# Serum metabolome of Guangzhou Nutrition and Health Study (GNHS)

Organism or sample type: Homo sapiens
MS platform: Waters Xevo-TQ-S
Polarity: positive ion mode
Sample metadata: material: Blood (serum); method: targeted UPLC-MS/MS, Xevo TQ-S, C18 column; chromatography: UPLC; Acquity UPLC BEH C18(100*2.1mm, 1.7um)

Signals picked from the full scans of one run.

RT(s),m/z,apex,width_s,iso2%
432,323.000,2.1e4,2,-
432,423.300,3.5e4,1,-
442,323.000,1.4e4,2,-
446,423.300,2.3e4,4,-
449,323.000,1.1e4,3,-
454,423.300,5.0e3,1,-
454,426.300,3.9e4,2,-
455,286.000,1.0e5,4,-
455,323.000,1.2e4,7,-
458,459.200,6.0e3,4,-
458,423.300,4.3e3,3,-
464,323.000,1.1e4,3,-
466,459.200,1.6e5,3,-
467,426.300,2.0e7,4,-
467,423.300,2.9e6,3,-
476,423.300,1.6e4,2,-
485,426.300,1.9e4,5,-
486,323.000,6.1e3,2,-
487,423.300,7.1e3,4,-
487,286.000,1.4e5,3,-
489,323.000,5.6e3,2,-
501,426.300,5.8e3,2,-
508,426.300,3.3e3,3,-
515,323.000,3.6e3,1,-
519,190.000,1.3e5,5,-
520,426.300,8.2e3,2,-
